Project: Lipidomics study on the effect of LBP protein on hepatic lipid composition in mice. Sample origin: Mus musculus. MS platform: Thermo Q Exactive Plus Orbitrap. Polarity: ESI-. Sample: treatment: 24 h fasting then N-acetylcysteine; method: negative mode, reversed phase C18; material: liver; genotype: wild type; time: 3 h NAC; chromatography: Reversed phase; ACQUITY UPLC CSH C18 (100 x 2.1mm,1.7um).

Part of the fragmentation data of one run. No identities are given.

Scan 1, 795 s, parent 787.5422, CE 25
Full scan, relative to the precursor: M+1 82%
n,m/z,relative abundance
1,96.959,7
2,99.925,10
3,115.920,4
4,139.006,33
5,420.187,5
6,503.308,8
7,521.318,8
8,741.385,5
9,741.538,100
10,759.544,5

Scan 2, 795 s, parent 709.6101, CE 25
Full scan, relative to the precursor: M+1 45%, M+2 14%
n,m/z,relative abundance
1,215.818,26
2,229.027,26
3,301.206,100
4,301.247,49
5,345.081,28
6,433.027,25
7,579.989,25
8,618.005,27

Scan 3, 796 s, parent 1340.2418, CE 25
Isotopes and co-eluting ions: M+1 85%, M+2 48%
n,m/z,relative abundance
1,237.222,2
2,263.238,2
3,364.359,2
4,365.342,2
5,390.374,6
6,616.603,2
7,646.615,100

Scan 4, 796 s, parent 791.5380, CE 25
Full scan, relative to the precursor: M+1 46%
n,m/z,relative abundance
1,103.919,19
2,143.034,12
3,283.264,19
4,301.228,12
5,327.232,25
6,328.235,21
7,507.300,19
8,745.533,42
9,773.494,12
10,791.534,100

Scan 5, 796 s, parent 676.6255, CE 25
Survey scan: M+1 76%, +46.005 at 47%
n,m/z,relative abundance
1,80.809,75
2,98.559,95
3,124.168,96
4,623.856,87
5,648.344,100

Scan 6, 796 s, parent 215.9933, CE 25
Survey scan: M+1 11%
n,m/z,relative abundance
1,144.008,2
2,215.993,100

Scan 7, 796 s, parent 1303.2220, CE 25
n,m/z,relative abundance
1,110.936,1
2,301.206,2
3,301.239,1
4,325.796,2
5,610.589,2
6,611.602,1
7,672.614,5
8,673.617,5
9,1285.224,2
10,1303.225,100

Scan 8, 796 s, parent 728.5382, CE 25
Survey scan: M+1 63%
n,m/z,relative abundance
1,78.918,10
2,80.916,100
3,281.247,4
4,301.201,3
5,301.241,3
6,367.359,4
7,663.666,2
8,682.636,5

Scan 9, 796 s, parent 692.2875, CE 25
n,m/z,relative abundance
1,237.222,4
2,263.238,5
3,347.332,3
4,364.357,5
5,365.343,3
6,390.374,19
7,406.370,3
8,614.585,3
9,616.603,6
10,646.615,100

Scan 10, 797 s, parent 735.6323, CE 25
n,m/z,relative abundance
1,87.008,86
2,88.003,100
3,112.985,88
4,280.237,4
5,301.212,7
6,301.245,5
7,387.306,4

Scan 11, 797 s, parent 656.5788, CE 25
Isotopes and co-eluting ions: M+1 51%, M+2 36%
n,m/z,relative abundance
1,103.912,52
2,301.206,72
3,301.247,100
4,530.050,57
5,635.731,57

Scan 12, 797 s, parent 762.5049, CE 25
n,m/z,relative abundance
1,112.985,100
2,113.988,9
3,114.988,5
4,115.039,6
5,255.233,26
6,283.242,11
7,301.212,4
8,327.233,32
9,452.277,5
10,716.529,4

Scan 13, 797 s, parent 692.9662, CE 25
n,m/z,relative abundance
1,237.221,4
2,263.237,5
3,347.333,4
4,364.357,4
5,365.340,3
6,390.374,18
7,406.369,3
8,616.604,6
9,646.615,100
10,647.619,10

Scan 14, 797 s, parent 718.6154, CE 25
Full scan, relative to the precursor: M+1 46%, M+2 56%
n,m/z,relative abundance
1,96.959,12
2,203.130,7
3,218.789,6
4,231.049,6
5,301.235,20
6,672.615,100

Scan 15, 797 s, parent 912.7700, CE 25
n,m/z,relative abundance
1,96.959,7
2,112.985,5
3,119.957,3
4,265.148,100
5,301.208,6
6,301.241,4
7,488.787,3

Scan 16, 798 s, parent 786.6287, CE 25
n,m/z,relative abundance
1,96.959,17
2,139.006,100
3,279.234,5
4,280.236,6
5,283.264,7
6,301.237,13
7,649.168,5
8,675.942,5
9,699.499,11
10,768.494,5

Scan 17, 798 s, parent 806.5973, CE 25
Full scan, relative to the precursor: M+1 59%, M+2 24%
n,m/z,relative abundance
1,99.925,3
2,100.933,9
3,115.920,100
4,116.928,2
5,158.975,79

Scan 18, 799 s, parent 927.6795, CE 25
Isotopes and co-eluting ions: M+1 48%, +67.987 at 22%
n,m/z,relative abundance
1,112.985,100
2,301.199,3
3,301.240,3
4,799.670,23

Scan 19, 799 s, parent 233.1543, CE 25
n,m/z,relative abundance
1,97.065,3
2,99.924,3
3,100.925,5
4,116.920,5
5,155.029,2
6,159.065,10
7,164.927,3
8,176.942,4
9,188.942,7
10,233.154,100

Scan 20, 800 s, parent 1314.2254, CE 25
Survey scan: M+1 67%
n,m/z,relative abundance
1,86.940,7
2,237.223,9
3,301.204,16
4,301.244,11
5,364.357,8
6,447.860,7
7,462.245,8
8,620.599,91
9,646.615,100
10,899.727,9

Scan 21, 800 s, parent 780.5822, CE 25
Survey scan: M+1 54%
n,m/z,relative abundance
1,99.925,2
2,100.933,9
3,115.920,100
4,116.927,3
5,158.975,78

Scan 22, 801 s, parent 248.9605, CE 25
n,m/z,relative abundance
1,112.985,100

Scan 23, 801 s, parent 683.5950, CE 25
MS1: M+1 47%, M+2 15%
n,m/z,relative abundance
1,231.490,100
2,237.685,83
3,301.224,96
4,404.278,88
5,680.586,86

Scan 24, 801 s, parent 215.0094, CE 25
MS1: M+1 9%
n,m/z,relative abundance
1,215.009,100
2,215.048,1
3,215.058,1
4,215.127,1

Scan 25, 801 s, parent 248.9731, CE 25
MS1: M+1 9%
n,m/z,relative abundance
1,112.985,8
2,248.973,100

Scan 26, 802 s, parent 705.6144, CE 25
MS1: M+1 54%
n,m/z,relative abundance
1,82.953,5
2,83.024,17
3,84.008,100
4,218.183,3
5,248.296,4
6,301.217,22
7,364.357,11
8,620.600,43

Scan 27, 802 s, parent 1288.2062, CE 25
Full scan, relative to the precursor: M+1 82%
n,m/z,relative abundance
1,110.935,7
2,166.883,6
3,261.820,7
4,301.228,19
5,619.221,7
6,620.599,100
7,931.995,8

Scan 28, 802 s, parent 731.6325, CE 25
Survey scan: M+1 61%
n,m/z,relative abundance
1,82.953,7
2,83.024,14
3,84.008,100
4,198.905,7
5,229.775,9
6,390.368,7
7,466.348,8
8,557.717,7
9,646.615,57
10,691.009,8

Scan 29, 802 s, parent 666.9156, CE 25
n,m/z,relative abundance
1,237.222,4
2,263.238,3
3,321.316,3
4,338.343,4
5,339.327,3
6,364.358,14
7,588.577,3
8,590.589,6
9,620.599,100
10,621.603,12

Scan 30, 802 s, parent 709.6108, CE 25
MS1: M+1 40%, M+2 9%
n,m/z,relative abundance
1,87.008,100
2,88.003,45
3,88.011,11
4,301.219,36
5,417.958,9
6,558.392,11

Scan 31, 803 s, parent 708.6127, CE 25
n,m/z,relative abundance
1,78.991,4
2,87.008,100
3,153.031,5
4,301.204,11
5,533.799,5
6,662.619,9

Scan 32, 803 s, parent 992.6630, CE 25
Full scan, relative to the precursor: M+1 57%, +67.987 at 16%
n,m/z,relative abundance
1,112.985,100
2,180.972,11
3,301.211,3
4,832.659,3

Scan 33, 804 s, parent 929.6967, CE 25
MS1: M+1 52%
n,m/z,relative abundance
1,112.985,100
2,116.927,4
3,203.148,2
4,301.217,2
5,801.684,28

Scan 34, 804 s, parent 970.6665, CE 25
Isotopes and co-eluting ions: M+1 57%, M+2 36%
n,m/z,relative abundance
1,99.925,5
2,100.933,7
3,115.920,100
4,116.927,2
5,158.975,86

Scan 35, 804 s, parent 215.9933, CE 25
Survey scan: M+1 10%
n,m/z,relative abundance
1,144.008,2
2,215.993,100

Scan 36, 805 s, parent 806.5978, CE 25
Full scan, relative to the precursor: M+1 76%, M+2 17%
n,m/z,relative abundance
1,99.925,3
2,100.933,9
3,115.920,100
4,158.975,77
5,255.232,3
6,746.570,2

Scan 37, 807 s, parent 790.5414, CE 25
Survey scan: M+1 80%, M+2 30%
n,m/z,relative abundance
1,99.044,7
2,143.071,9
3,168.039,6
4,255.234,10
5,283.237,13
6,283.270,51
7,301.240,15
8,327.233,100
9,480.309,11
10,790.534,52

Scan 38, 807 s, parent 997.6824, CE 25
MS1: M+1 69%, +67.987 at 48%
n,m/z,relative abundance
1,112.985,100
2,148.855,3
3,180.973,9
4,287.071,3
5,801.683,24

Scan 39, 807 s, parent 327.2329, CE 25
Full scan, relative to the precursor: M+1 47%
n,m/z,relative abundance
1,75.007,53
2,75.042,25
3,144.907,28
4,187.144,26
5,200.163,33
6,231.272,28
7,283.242,100

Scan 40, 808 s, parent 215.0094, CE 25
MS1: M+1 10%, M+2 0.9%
n,m/z,relative abundance
1,214.960,1
2,215.009,100
3,215.048,1
4,215.058,1
5,215.128,1

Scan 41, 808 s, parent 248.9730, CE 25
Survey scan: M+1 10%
n,m/z,relative abundance
1,112.985,5
2,248.973,100

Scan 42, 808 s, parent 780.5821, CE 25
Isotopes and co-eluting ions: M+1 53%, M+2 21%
n,m/z,relative abundance
1,99.925,3
2,100.933,10
3,115.920,100
4,158.975,80
5,301.241,3
6,303.231,3

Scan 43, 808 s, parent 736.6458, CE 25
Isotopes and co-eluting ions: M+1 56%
n,m/z,relative abundance
1,87.008,8
2,88.003,5
3,88.987,3
4,89.023,100
5,112.985,45
6,113.988,4
7,126.105,3
8,244.801,3
9,261.314,3
10,301.220,10

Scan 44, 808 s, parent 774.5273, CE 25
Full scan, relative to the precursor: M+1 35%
n,m/z,relative abundance
1,75.970,3
2,110.937,3
3,126.904,100
4,126.934,4
5,168.049,4
6,262.079,3
7,348.981,4

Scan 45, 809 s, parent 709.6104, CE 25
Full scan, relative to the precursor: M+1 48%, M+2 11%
n,m/z,relative abundance
1,87.008,44
2,168.048,29
3,272.192,26
4,301.228,100
5,344.420,22
6,477.756,31
7,568.628,24
8,663.626,27
9,686.298,26

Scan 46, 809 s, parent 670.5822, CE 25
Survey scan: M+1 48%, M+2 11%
n,m/z,relative abundance
1,227.101,8
2,301.218,20
3,310.312,26
4,336.327,26
5,343.663,7
6,365.336,8
7,415.358,16
8,468.181,10
9,624.578,100
10,627.414,8

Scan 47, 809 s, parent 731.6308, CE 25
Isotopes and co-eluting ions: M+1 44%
n,m/z,relative abundance
1,82.953,5
2,83.024,20
3,84.008,100
4,118.875,6
5,230.951,5
6,390.376,6
7,392.395,5
8,540.256,5
9,631.309,5
10,646.615,44

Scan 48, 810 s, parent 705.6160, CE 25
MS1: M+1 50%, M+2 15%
n,m/z,relative abundance
1,84.008,100
2,110.930,22
3,190.193,16
4,229.776,19
5,615.140,17
6,620.597,56

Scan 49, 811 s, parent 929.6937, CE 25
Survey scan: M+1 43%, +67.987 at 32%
n,m/z,relative abundance
1,112.985,100
2,300.781,3
3,301.210,10
4,418.243,4
5,801.687,18

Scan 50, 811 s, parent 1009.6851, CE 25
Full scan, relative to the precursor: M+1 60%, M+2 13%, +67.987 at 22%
n,m/z,relative abundance
1,78.943,2
2,112.985,100
3,180.973,8
4,264.858,2
5,268.783,2
6,301.217,7
7,617.150,3
8,725.643,2
9,813.685,24

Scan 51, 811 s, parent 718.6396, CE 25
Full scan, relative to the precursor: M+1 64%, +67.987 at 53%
n,m/z,relative abundance
1,255.233,22
2,293.681,12
3,301.222,18
4,301.300,10
5,351.726,13
6,672.630,100
7,682.640,26

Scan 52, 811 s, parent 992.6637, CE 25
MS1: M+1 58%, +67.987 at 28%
n,m/z,relative abundance
1,112.984,100
2,174.955,13
3,249.124,11
4,283.135,12
5,301.219,37
6,614.972,12
7,856.489,15

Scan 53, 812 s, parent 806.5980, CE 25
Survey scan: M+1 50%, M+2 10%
n,m/z,relative abundance
1,115.920,100
2,158.974,85
3,255.232,68
4,281.247,25
5,282.254,21
6,283.262,26
7,301.214,37
8,303.234,32
9,466.027,17
10,746.564,45

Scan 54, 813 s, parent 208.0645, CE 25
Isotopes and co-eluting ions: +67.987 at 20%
n,m/z,relative abundance
1,79.956,2
2,144.899,1
3,164.107,2
4,208.064,100

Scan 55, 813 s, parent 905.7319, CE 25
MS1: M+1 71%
n,m/z,relative abundance
1,78.958,6
2,93.967,3
3,168.042,18
4,278.211,3
5,455.026,3
6,845.712,100

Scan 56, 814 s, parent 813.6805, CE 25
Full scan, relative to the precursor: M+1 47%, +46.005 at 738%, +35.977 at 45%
n,m/z,relative abundance
1,78.958,5
2,168.042,15
3,301.207,1
4,301.242,1
5,813.686,100

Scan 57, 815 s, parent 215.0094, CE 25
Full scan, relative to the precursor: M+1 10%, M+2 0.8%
n,m/z,relative abundance
1,214.961,1
2,214.970,1
3,215.009,100
4,215.048,1
5,215.058,1
6,215.128,1

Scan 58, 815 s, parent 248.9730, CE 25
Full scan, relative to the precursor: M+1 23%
n,m/z,relative abundance
1,112.985,14
2,248.973,100

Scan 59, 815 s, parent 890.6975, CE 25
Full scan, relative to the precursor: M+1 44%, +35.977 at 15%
n,m/z,relative abundance
1,144.891,18
2,175.898,19
3,813.681,100

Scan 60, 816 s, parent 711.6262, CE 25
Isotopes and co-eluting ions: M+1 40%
n,m/z,relative abundance
1,86.358,16
2,98.266,16
3,345.516,14
4,465.312,14
5,665.632,100

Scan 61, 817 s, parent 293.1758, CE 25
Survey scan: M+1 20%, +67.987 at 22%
n,m/z,relative abundance
1,192.115,2
2,193.159,32
3,208.065,2
4,220.147,19
5,221.154,66
6,236.077,3
7,236.105,100
8,236.132,3
9,249.186,18
10,293.178,80

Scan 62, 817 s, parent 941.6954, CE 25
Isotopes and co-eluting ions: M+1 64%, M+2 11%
n,m/z,relative abundance
1,112.985,100
2,169.110,3
3,301.230,8
4,361.652,4
5,460.160,3
6,484.788,3
7,813.685,26

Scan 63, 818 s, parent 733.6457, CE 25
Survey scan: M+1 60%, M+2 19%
n,m/z,relative abundance
1,84.008,100
2,107.123,7
3,144.899,10
4,301.228,13
5,634.808,6
6,648.632,65
7,712.292,6

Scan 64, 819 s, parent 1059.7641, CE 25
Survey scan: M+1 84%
n,m/z,relative abundance
1,175.026,11
2,229.222,12
3,279.232,90
4,281.251,13
5,283.263,20
6,301.220,46
7,303.233,100
8,655.646,11
9,719.929,11
10,1059.761,59

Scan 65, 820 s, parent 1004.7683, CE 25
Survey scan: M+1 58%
n,m/z,relative abundance
1,110.940,12
2,168.046,11
3,174.956,16
4,211.237,12
5,279.233,100
6,283.263,32
7,294.279,12
8,301.240,32
9,370.689,11
10,1004.772,84

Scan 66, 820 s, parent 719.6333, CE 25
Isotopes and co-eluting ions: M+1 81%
n,m/z,relative abundance
1,84.008,100
2,86.092,33
3,118.009,34
4,140.866,34
5,144.897,35
6,376.244,37

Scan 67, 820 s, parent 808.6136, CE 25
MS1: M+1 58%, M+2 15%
n,m/z,relative abundance
1,99.925,3
2,100.933,10
3,115.920,100
4,116.927,3
5,158.975,66
6,213.041,3
7,264.991,3
8,301.199,3
9,301.234,7
10,586.012,2

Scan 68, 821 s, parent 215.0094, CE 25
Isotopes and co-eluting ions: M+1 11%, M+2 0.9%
n,m/z,relative abundance
1,215.009,100
2,215.048,1
3,215.058,1
4,215.128,1

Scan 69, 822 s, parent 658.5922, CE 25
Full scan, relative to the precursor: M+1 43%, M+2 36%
n,m/z,relative abundance
1,301.221,25
2,530.326,24
3,559.061,23
4,612.901,24
5,658.586,100

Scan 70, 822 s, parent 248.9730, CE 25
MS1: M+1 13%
n,m/z,relative abundance
1,112.985,11
2,154.973,1
3,248.973,100

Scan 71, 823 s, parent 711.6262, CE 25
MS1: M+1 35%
n,m/z,relative abundance
1,87.007,84
2,152.140,20
3,215.757,20
4,301.232,55
5,665.628,100

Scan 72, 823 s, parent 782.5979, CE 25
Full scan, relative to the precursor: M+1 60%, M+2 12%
n,m/z,relative abundance
1,99.924,3
2,100.932,7
3,110.940,3
4,115.920,100
5,144.900,2
6,158.975,79
7,255.231,2
8,279.232,3
9,301.224,8
10,359.835,2

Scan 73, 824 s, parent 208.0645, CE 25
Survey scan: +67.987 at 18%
n,m/z,relative abundance
1,164.107,2
2,179.058,2
3,208.064,100

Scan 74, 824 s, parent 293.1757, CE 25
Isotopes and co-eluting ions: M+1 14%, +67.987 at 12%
n,m/z,relative abundance
1,193.159,19
2,208.065,3
3,220.146,21
4,221.129,3
5,221.154,77
6,236.105,100
7,236.133,4
8,249.185,10
9,258.109,2
10,293.177,58

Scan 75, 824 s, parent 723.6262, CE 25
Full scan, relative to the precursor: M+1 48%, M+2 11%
n,m/z,relative abundance
1,90.921,30
2,96.891,31
3,115.919,33
4,152.995,45
5,156.072,32
6,168.045,32
7,222.080,27
8,283.263,100
9,303.233,46
10,419.258,54

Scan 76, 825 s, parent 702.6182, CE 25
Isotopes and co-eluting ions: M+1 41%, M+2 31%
n,m/z,relative abundance
1,78.918,100
2,80.916,10
3,168.041,17
4,242.743,12
5,301.210,26
6,301.243,11
7,544.224,11
8,666.642,14
9,702.619,43

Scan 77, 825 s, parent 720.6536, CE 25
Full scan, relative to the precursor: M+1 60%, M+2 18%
n,m/z,relative abundance
1,301.214,14
2,390.372,8
3,605.150,4
4,674.646,100

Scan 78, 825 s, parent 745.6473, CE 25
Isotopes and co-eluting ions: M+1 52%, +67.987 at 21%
n,m/z,relative abundance
1,83.024,16
2,84.008,100
3,110.949,11
4,281.249,16
5,301.234,9
6,305.724,8
7,450.370,8
8,637.558,8
9,660.633,36

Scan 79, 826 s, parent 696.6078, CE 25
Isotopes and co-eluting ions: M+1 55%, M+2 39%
n,m/z,relative abundance
1,391.378,5
2,392.379,5
3,644.244,4
4,649.628,8
5,650.637,100
6,661.581,5
7,696.612,13

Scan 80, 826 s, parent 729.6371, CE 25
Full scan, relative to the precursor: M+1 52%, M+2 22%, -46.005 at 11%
n,m/z,relative abundance
1,78.918,100
2,168.054,58
3,168.131,51
4,172.173,54
5,229.758,60
6,231.787,53

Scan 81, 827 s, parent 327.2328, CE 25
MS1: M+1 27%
n,m/z,relative abundance
1,75.008,29
2,146.939,24
3,229.196,23
4,283.243,100
5,301.223,33

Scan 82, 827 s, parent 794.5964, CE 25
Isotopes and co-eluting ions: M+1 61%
n,m/z,relative abundance
1,99.925,4
2,100.933,8
3,115.920,100
4,126.904,6
5,158.975,74
6,301.230,2
7,303.233,4
8,779.597,10

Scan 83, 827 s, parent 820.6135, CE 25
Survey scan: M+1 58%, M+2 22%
n,m/z,relative abundance
1,99.925,4
2,100.932,8
3,115.920,100
4,158.975,78
5,279.234,3
6,301.237,4
7,301.292,2
8,338.944,2

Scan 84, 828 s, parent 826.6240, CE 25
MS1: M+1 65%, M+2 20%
n,m/z,relative abundance
1,100.933,10
2,115.920,100
3,116.927,4
4,158.975,89
5,255.233,13
6,279.232,4
7,301.210,4
8,303.233,34
9,480.310,3
10,766.537,25

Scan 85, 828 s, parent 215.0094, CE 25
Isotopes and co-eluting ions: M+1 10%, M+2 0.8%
n,m/z,relative abundance
1,214.960,1
2,215.009,100
3,215.048,1
4,215.057,1
5,215.128,1

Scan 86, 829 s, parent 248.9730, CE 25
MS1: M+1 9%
n,m/z,relative abundance
1,112.985,7
2,154.973,1
3,248.973,100

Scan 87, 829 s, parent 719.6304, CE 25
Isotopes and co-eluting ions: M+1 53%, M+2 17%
n,m/z,relative abundance
1,82.953,8
2,83.024,21
3,84.008,100
4,223.820,3
5,301.206,5
6,338.288,4
7,378.373,8
8,401.151,3
9,532.097,3
10,634.613,42

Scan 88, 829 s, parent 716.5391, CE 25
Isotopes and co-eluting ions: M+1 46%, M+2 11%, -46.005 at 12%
n,m/z,relative abundance
1,78.918,12
2,80.916,100
3,716.537,3

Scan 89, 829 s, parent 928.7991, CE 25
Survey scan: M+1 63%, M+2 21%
n,m/z,relative abundance
1,102.956,3
2,112.985,15
3,220.147,7
4,221.154,52
5,236.105,100
6,279.232,5
7,293.176,87
8,301.217,9
9,394.432,3
10,800.665,5

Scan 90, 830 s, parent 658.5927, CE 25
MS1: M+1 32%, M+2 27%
n,m/z,relative abundance
1,77.953,94
2,258.775,99
3,324.739,100

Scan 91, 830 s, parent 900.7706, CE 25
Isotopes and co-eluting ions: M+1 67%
n,m/z,relative abundance
1,96.959,3
2,112.985,7
3,265.148,100
4,279.232,7
5,281.249,5
6,301.212,12
7,505.895,3
8,755.215,3
9,832.511,7
10,840.687,12

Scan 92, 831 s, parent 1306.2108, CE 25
n,m/z,relative abundance
1,241.111,41
2,670.591,100
3,844.154,43
4,847.585,43

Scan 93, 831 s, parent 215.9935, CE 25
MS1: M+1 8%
n,m/z,relative abundance
1,144.008,2
2,215.993,100

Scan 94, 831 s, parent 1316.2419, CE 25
n,m/z,relative abundance
1,79.945,6
2,127.871,7
3,217.200,6
4,301.214,16
5,308.933,9
6,400.154,6
7,634.615,100
8,635.618,99

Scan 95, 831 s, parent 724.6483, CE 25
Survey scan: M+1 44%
n,m/z,relative abundance
1,87.008,7
2,88.003,8
3,89.023,100
4,114.984,2
5,222.208,3
6,248.960,4
7,301.224,6
8,326.268,12
9,474.464,2
10,678.639,2

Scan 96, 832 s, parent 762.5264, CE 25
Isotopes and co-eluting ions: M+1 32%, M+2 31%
n,m/z,relative abundance
1,112.985,9
2,126.904,100
3,127.039,3
4,140.011,3
5,196.038,3
6,255.233,35
7,283.243,19
8,301.215,8
9,327.233,42
10,452.278,8

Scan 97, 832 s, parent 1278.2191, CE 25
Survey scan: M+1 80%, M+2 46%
n,m/z,relative abundance
1,99.011,1
2,142.024,4
3,229.773,2
4,301.242,4
5,348.358,2
6,371.454,2
7,642.601,2
8,660.613,8
9,940.938,2
10,1278.222,100

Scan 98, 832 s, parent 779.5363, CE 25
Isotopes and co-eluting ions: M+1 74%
n,m/z,relative abundance
1,99.044,14
2,103.919,51
3,143.070,18
4,185.948,16
5,255.232,18
6,495.303,17
7,719.534,24
8,733.529,62
9,761.498,21
10,779.531,100

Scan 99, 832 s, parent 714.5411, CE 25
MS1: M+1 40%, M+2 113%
n,m/z,relative abundance
1,78.918,100
2,110.933,2
3,168.045,2
4,255.233,6
5,279.233,15
6,368.362,2
7,387.327,3
8,412.410,2
9,415.359,5
10,668.648,34

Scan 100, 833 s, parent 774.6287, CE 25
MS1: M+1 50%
n,m/z,relative abundance
1,96.959,18
2,112.984,19
3,139.006,100
4,261.164,3
5,279.233,3
6,301.207,5
7,301.240,4
8,612.555,4
